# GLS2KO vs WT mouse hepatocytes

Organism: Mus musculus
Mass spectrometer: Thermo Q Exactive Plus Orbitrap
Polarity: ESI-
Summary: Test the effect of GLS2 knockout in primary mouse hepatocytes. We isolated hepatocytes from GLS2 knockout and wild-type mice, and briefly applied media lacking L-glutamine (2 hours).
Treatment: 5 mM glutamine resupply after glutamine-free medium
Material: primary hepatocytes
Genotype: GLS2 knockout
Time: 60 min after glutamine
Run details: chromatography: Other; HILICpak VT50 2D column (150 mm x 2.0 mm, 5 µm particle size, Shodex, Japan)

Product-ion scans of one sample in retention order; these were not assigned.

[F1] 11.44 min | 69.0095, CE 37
69.0094; 1000 / 51.0065; 46 / 62.3530; 30

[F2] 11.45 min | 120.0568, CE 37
120.0568; 1000 / 91.3876; 49 / 113.8300; 46 / 97.4162; 46 / 50.5813; 44

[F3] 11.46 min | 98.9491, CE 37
98.9491; 1000 / 82.9542; 42

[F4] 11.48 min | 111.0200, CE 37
111.0200; 1000 / 63.4898; 537 / 78.8665; 516 / 55.9878; 473 / 99.4216; 461

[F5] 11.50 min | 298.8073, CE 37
126.9050; 1000 / 71.2143; 915 / 54.0661; 177 / 82.6023; 174 / 56.1792; 157 / 65.5039; 149

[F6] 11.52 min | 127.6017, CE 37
58.9486; 1000 / 77.0961; 845

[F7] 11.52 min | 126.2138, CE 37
71.9730; 1000 / 55.0297; 494 / 72.9255; 397

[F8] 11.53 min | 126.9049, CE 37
126.9050; 1000

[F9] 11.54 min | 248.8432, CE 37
98.9490; 1000 / 248.8435; 160 / 126.9051; 88 / 112.9859; 37

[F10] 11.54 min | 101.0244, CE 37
84.9512; 1000

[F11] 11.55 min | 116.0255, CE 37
89.0145; 1000 / 116.0255; 926 / 65.0144; 90 / 104.9037; 60 / 92.9893; 55

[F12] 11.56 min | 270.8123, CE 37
126.9050; 1000 / 71.0315; 48 / 222.9478; 10 / 270.8115; 10

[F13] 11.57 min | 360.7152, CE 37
360.7154; 1000 / 126.9050; 660 / 72.6450; 53 / 165.3230; 43 / 292.6518; 42 / 98.6342; 41 / 105.7521; 41 / 138.7026; 39 / 72.6487; 35 / 194.0705; 35

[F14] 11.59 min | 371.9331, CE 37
126.9051; 1000

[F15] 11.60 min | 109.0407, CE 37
67.0301; 1000 / 109.0407; 260 / 66.1873; 153 / 62.5126; 125 / 63.8926; 120

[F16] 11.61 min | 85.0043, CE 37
85.0044; 1000 / 57.9932; 78

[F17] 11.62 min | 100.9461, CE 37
100.9462; 1000 / 84.9512; 38

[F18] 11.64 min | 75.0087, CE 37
75.0087; 1000 / 72.9931; 71

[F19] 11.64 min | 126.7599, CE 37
126.9050; 1000 / 127.0490; 5

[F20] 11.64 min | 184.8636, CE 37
126.9050; 1000 / 184.8637; 523 / 92.0474; 40 / 169.1343; 36

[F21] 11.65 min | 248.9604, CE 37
98.9490; 1000 / 126.9050; 111 / 112.9856; 43

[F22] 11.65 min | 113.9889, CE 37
69.6705; 1000 / 63.0110; 998 / 50.5225; 966 / 89.0193; 923 / 77.2511; 842

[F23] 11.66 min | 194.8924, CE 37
126.9050; 1000 / 194.8928; 45

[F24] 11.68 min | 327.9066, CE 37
126.9052; 1000 / 72.3627; 12

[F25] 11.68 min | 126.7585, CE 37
126.9050; 1000

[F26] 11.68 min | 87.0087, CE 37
53.5394; 1000 / 82.4223; 890 / 52.0176; 746

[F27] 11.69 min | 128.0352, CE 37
128.0354; 1000 / 71.8544; 149 / 99.4937; 66 / 66.8676; 63 / 108.6538; 60

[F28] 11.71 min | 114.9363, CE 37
114.9363; 1000 / 71.6320; 78 / 73.0407; 23 / 111.9876; 20 / 70.1805; 18 / 61.3574; 17 / 61.1912; 17

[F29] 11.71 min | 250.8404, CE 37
100.9462; 1000 / 250.8407; 135 / 126.9050; 129

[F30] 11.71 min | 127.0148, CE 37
126.9051; 1000 / 127.0489; 12 / 126.7562; 11
